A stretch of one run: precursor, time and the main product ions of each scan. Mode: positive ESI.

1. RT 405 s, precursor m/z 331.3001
113.0893 0.400
149.0595 0.352
170.0792 0.496
171.0164 0.368
191.0808 0.376
237.2037 0.424
258.8542 0.456
279.0141 0.272
285.1776 0.448
285.2548 0.336
300.7085 0.352
313.2889 0.376
329.1497 0.296
331.3011 1.000

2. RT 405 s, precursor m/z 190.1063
87.0433 0.512
124.0371 0.471
129.9804 0.331
130.0860 0.419
131.0911 0.419
148.9746 0.355
155.9725 0.145
168.9662 0.360
169.9470 0.233
172.9796 0.215
190.1067 1.000

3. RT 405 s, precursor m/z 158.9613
158.0774 0.143
158.1299 0.384
158.1499 1.000
159.1365 0.322

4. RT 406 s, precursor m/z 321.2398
96.0363 0.138
137.1363 0.146
138.9042 0.163
166.1614 0.135
179.1039 0.154
210.2008 0.138
211.9452 0.184
217.1544 0.171
231.1260 0.179
247.9375 0.152
260.7127 0.133
266.2531 0.160
302.1789 0.171
321.2359 1.000

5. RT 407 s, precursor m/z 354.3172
105.0377 0.543
131.0843 1.000
150.0490 0.483
151.0906 0.543
195.1334 0.586
207.9071 0.509
231.1350 0.466
280.2908 0.466
314.0037 0.457
314.2750 0.466
331.2124 0.836
331.3039 0.715
338.3453 0.655
349.3631 0.707

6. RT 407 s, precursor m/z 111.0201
88.0041 1.000
88.9334 0.123
92.0593 0.262
93.0442 0.238
97.0114 0.705
97.0285 0.459
101.1163 0.287
109.0128 0.377
111.0187 0.148

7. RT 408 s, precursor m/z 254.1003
85.1152 0.215
86.0569 0.225
87.0463 0.360
95.0860 0.290
123.1156 0.260
172.0963 1.000
186.1095 0.235
194.0760 0.415
236.9375 0.205
236.9803 0.240
237.1915 0.250
237.2191 0.205
239.1499 0.215
254.1025 0.505

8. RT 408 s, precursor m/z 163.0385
84.9594 0.224
85.0126 0.045
88.0787 0.151
97.9923 0.178
101.0943 0.163
107.0499 0.250
117.9629 0.182
163.0374 1.000

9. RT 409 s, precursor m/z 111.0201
88.0041 0.506
98.0061 0.953
99.0104 0.682
100.0138 0.659
100.9484 0.518
101.9496 0.671
106.0179 1.000

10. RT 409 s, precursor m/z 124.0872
105.9319 0.147
124.0859 1.000

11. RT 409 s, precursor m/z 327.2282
84.0913 0.286
96.0869 0.297
115.0704 0.335
186.2262 0.335
232.9337 0.231
266.2531 0.291
267.1361 0.280
267.2670 0.352
268.2354 0.280
282.2745 0.286
285.2808 0.385
303.8537 0.231
307.2034 0.313
327.2302 1.000

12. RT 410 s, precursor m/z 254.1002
95.0822 0.216
101.0564 0.221
121.0991 0.229
158.0829 0.203
172.0954 1.000
172.9039 0.225
177.1513 0.225
194.0753 0.251
197.1854 0.203
212.0872 0.190
213.0146 0.255
217.1926 0.238
219.2099 0.247
254.0999 0.610

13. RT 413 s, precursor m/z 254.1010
83.0210 0.378
87.0556 0.288
121.0881 0.243
123.1188 0.345
129.9555 0.299
133.0788 0.282
133.9770 0.350
136.9733 0.243
172.0950 0.610
172.1231 0.678
173.1021 0.277
195.9089 0.266
233.2190 0.339
254.1005 1.000

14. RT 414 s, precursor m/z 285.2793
113.1317 0.336
123.0936 0.198
131.1071 0.526
167.9136 0.457
170.0792 0.345
185.9252 0.397
186.9132 0.354
188.1191 0.414
248.2443 0.802
253.2241 0.397
267.2661 0.414
267.8969 0.198
269.2457 0.431
285.2817 1.000

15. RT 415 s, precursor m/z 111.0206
100.0158 1.000
100.0337 0.641

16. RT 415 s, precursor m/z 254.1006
87.0370 0.201
109.0979 0.180
129.9872 0.130
149.1299 0.162
172.0948 1.000
175.1486 0.130
181.0834 0.127
192.8518 0.162
208.2139 0.137
212.8520 0.275
220.1763 0.204
226.1033 0.197
239.1488 0.049
254.0973 0.560

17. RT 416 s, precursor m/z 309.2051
93.0672 0.621
121.0138 0.788
137.0063 0.636
162.0082 0.818
171.0121 0.697
172.9848 0.651
174.0926 0.636
175.1039 0.848
190.9874 0.742
219.8608 0.682
241.1142 0.894
249.1095 0.772
285.8965 1.000
307.1999 0.697

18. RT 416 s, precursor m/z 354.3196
113.0746 0.389
114.0788 0.361
133.9632 0.454
142.9347 0.361
144.9357 0.370
263.2384 0.352
285.0232 0.417
313.2889 1.000
331.2051 0.444
331.3068 0.704
331.3571 0.519
349.3109 0.361
352.2598 0.546
354.3148 0.963

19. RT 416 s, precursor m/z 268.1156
83.0916 0.423
101.0578 0.382
106.0240 0.455
137.1339 0.390
144.9693 0.415
181.1021 0.471
186.1139 1.000
192.8684 0.471
203.1421 0.390
211.1154 0.382
223.1626 0.504
249.1754 0.382
253.1861 0.496
254.2152 0.382

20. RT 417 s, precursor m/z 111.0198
87.0055 0.482
88.0246 0.468
92.9464 0.309
99.0123 1.000
100.0098 0.180

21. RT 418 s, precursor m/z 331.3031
75.0270 0.282
109.1000 0.287
131.0865 0.267
139.1526 0.243
229.9155 0.233
249.1613 0.391
272.1434 0.332
281.1933 0.267
282.9528 0.243
307.2207 0.228
309.2135 0.257
313.2959 0.495
315.1918 0.252
331.3035 1.000

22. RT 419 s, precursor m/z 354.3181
109.0999 0.456
158.9709 0.622
218.9154 0.485
255.0969 0.437
276.2977 0.495
294.1294 0.553
311.2372 0.602
313.2852 0.612
331.3141 1.000
332.3201 0.456
333.3102 0.505
347.1739 0.622
349.3056 0.466
354.3203 0.980

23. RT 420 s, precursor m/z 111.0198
82.9485 0.166
85.9075 0.364
88.0003 0.411
88.0204 1.000
97.0098 0.417
97.0258 0.563
98.0080 0.596
99.0114 0.490
100.0257 0.126
100.0456 0.113
102.0800 0.377
102.1182 0.106
106.0117 0.430
106.0281 0.298

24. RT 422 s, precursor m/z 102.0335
79.0167 0.440
88.0217 1.000
97.0265 0.404
99.0242 0.234

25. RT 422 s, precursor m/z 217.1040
90.9791 0.554
98.0592 0.408
133.9263 0.392
145.1224 0.454
158.0799 0.554
168.8499 0.108
175.0933 0.446
217.1008 1.000

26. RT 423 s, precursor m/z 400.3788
193.0009 0.243
202.0243 0.307
213.0782 0.254
254.0915 0.243
267.1262 0.333
281.2366 0.249
297.2881 0.270
311.2928 1.000
312.2950 0.582
316.1489 0.249
341.1627 0.312
359.2449 0.339
398.2289 0.259
400.3826 0.550

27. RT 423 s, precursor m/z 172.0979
87.0444 0.138
94.9019 0.569
112.9583 0.697
114.0893 0.504
130.9666 1.000
132.8380 0.293
137.0152 0.615
148.9738 0.807
172.0968 0.963

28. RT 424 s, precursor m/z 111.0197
86.9035 0.206
87.0017 0.608
88.0227 0.557
97.0069 0.567
97.0245 0.907
97.9490 0.752
99.0301 0.124
100.0138 1.000
101.0123 0.227

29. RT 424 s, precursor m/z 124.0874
88.0208 0.057
124.0857 1.000

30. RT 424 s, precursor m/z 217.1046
78.9195 0.598
80.9456 0.491
82.0223 0.339
87.0500 0.179
122.0854 0.322
135.9422 0.339
158.0817 1.000
176.9738 0.348
208.8625 0.312

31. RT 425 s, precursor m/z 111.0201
79.0193 0.461
88.0252 0.904
89.0027 0.583
97.0104 0.600
97.0272 1.000
98.9767 0.461
99.0084 0.313
100.0109 0.565
101.0083 0.296
102.0318 0.469
102.9858 0.113
106.0137 0.644
107.1178 0.635
111.0207 0.652

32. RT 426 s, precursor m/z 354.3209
75.0252 0.258
99.0644 0.356
101.0423 0.253
113.0745 0.253
115.0831 0.351
185.8519 0.268
218.0457 0.283
261.0882 0.258
287.2559 0.253
313.2921 0.392
314.2466 0.366
331.3008 1.000
331.7659 0.330
354.3175 0.541

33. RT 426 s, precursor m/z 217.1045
135.9306 0.096
136.0627 0.314
146.9578 0.229
172.1021 0.229
177.9696 0.266
189.0116 0.202
217.1043 1.000

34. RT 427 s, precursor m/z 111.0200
75.1028 0.273
78.9991 0.484
79.0167 1.000
87.0018 0.460
88.0060 0.460
88.0202 0.267
98.0002 0.118
98.9649 0.360
100.0129 0.416
100.0298 0.441
101.0084 0.509
106.0199 0.466
107.0126 0.615
109.0170 0.366

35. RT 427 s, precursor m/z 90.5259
88.0228 1.000

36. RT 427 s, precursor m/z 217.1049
80.9492 0.465
87.0426 0.354
113.0936 0.457
135.9261 0.346
158.0775 0.465
172.0971 0.323
173.0555 0.307
173.0738 0.402
195.9423 0.370
199.1022 0.543
217.1029 1.000

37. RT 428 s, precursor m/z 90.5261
79.0168 1.000
88.0237 0.328

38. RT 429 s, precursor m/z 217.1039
87.0408 0.345
107.0582 0.446
129.0620 0.300
133.9264 1.000
158.0801 0.873
160.0809 0.418
173.0686 0.327
181.1183 0.491
197.9371 0.482
217.1066 0.945

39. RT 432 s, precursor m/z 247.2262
87.0451 0.385
89.0572 0.333
97.0638 0.368
101.0584 0.396
146.1253 0.195
172.1003 0.385
176.0628 0.241
187.1172 0.362
211.1271 0.207
212.1422 0.466
213.0146 0.230
229.2188 1.000
230.2188 0.672
247.2225 0.868

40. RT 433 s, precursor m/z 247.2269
100.9924 0.400
103.0760 0.748
103.0900 0.490
111.1172 0.329
116.0727 0.393
137.0990 0.335
144.1041 0.439
150.1342 0.335
172.0963 0.871
194.1322 0.535
199.9783 0.355
203.1336 0.413
212.1507 0.484
229.2176 1.000

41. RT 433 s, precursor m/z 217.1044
153.9310 0.251
157.0320 0.419
158.0800 0.268
166.1076 0.302
172.0657 0.168
181.7930 0.089
193.1142 0.307
195.0778 0.229
207.1482 0.262
217.1020 1.000

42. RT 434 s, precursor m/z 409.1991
98.9590 0.135
191.0205 0.122
195.0057 0.103
201.0199 0.079
246.1035 0.103
254.9766 0.138
295.2661 0.153
303.1162 0.119
341.1703 0.111
344.1695 0.164
346.1750 0.106
391.2976 0.151
394.2998 0.079
409.1994 1.000

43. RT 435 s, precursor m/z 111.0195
99.8807 0.275
102.0339 0.739
108.1180 0.566
108.9464 0.232
109.0168 0.884
111.0229 1.000

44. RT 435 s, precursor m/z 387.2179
133.0902 0.126
140.0616 0.149
148.9880 1.000
149.9898 0.126
150.9879 0.126
166.9978 0.123
197.0876 0.146
259.2606 0.154
275.1821 0.133
331.2991 0.128
344.2024 0.161
348.2009 0.154
353.2491 0.154
387.2131 0.356

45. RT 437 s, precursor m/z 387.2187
80.9474 0.111
132.9847 0.083
148.0998 0.096
148.9859 1.000
150.9784 0.183
232.1847 0.113
247.0834 0.081
253.0847 0.090
262.0591 0.131
269.1411 0.095
299.1831 0.093
352.3192 0.118
385.3010 0.096
387.2132 0.540

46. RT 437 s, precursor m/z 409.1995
123.1155 0.119
152.9680 0.126
164.0131 0.145
173.1573 0.159
193.0091 0.083
209.1039 0.154
244.0151 0.150
353.2751 0.143
384.2157 0.071
391.3403 0.185
407.1806 0.076
407.2408 0.090
407.2970 0.086
409.1958 1.000

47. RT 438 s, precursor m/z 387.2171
147.0687 0.111
148.9885 1.000
166.9935 0.153
210.1546 0.087
243.0690 0.132
265.0413 0.100
281.2534 0.109
284.1446 0.136
322.9970 0.113
340.9645 0.104
369.3337 0.113
384.3251 0.089
385.2298 0.094
387.2178 0.543

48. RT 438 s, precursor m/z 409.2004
80.9474 0.115
97.0618 0.108
137.0943 0.087
149.1275 0.133
181.0379 0.154
192.0052 0.156
269.1259 0.165
285.1038 0.135
321.1561 0.126
345.7754 0.080
365.2799 0.087
373.2982 0.108
389.1023 0.106
409.1980 1.000

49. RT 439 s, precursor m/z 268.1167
103.0747 0.262
107.9672 0.256
132.9710 0.262
140.0664 0.506
172.0683 0.131
172.0958 0.612
185.9333 0.288
186.1162 1.000
186.1882 0.181
217.1602 0.369
224.1556 0.325
229.0994 0.369
229.2167 0.387
232.9155 0.262

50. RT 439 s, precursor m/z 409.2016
171.9719 0.141
232.8427 0.159
256.8273 0.189
315.1814 0.147
334.1893 0.102
369.1504 0.165
372.8646 0.078
380.8529 0.084
407.1770 0.174
409.1989 1.000

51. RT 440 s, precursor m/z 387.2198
117.0944 0.331
148.9877 0.549
150.9803 0.373
166.9978 0.380
241.0001 0.394
246.1066 0.430
268.1606 0.366
274.2168 0.458
283.1737 0.331
347.8969 0.366
383.9161 0.423
385.1441 0.345
385.2943 0.451
387.2155 1.000

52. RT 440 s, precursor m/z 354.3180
97.0461 0.327
113.0788 0.605
116.9009 0.333
129.0665 0.333
135.1138 0.340
227.0550 0.383
289.0717 0.376
322.2829 0.333
331.3027 1.000
332.3056 0.586
336.2567 0.383
338.3445 0.642
352.2076 0.370
354.3135 0.432

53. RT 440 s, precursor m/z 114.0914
113.0725 0.109
114.0660 0.339
114.0914 1.000
114.1088 0.224

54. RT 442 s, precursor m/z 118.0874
85.9463 0.207
118.0856 1.000

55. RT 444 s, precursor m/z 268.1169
109.1000 1.000
115.9741 0.796
133.0856 0.695
172.0943 0.746
175.1249 0.763
186.1040 0.644
186.1285 0.203
195.1694 0.661
196.0702 0.898
227.9574 0.814
229.2167 0.644
245.1002 0.949
247.2304 0.831
249.2538 0.559

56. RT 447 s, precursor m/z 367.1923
96.9267 0.404
142.9384 0.438
159.0086 0.404
202.8970 0.343
221.1478 0.370
232.1788 0.274
252.8731 0.274
254.0948 0.336
294.2489 0.247
301.2189 0.301
310.8728 0.260
348.8504 0.260
349.0881 0.329
367.1918 1.000

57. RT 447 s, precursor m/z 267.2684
101.0586 0.766
102.0620 0.481
107.0808 0.605
186.1152 0.802
208.1049 0.556
214.7559 0.741
214.8026 0.556
221.1449 1.000
223.7808 0.259
241.0525 0.642

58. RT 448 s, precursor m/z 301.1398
149.1445 0.750
165.0894 0.828
238.1354 1.000
241.1142 0.813
259.1357 0.735
283.2807 0.187
285.2817 0.828
299.1764 0.985

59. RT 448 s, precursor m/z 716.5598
119.0970 0.313
133.0845 0.435
184.0757 0.347
221.1389 0.401
232.8973 0.320
314.1692 0.320
369.1885 0.320
369.3948 0.367
417.3646 0.463
510.2807 0.381
699.5179 0.361
700.5104 0.320
701.5316 0.299
716.5519 1.000

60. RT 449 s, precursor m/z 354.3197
95.0143 0.360
109.1042 0.385
136.0466 0.366
182.1872 0.348
213.1392 0.360
279.7584 0.410
298.1286 0.360
311.2760 0.323
313.2995 0.335
331.2965 1.000
332.3135 0.280
333.3047 0.323
349.3065 0.317
354.3196 0.615

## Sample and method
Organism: Homo sapiens
MS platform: maXis
Study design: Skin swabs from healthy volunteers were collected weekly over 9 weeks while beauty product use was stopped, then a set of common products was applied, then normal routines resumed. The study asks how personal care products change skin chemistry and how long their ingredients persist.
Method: C18 positive ESI, maXis Q-TOF
Data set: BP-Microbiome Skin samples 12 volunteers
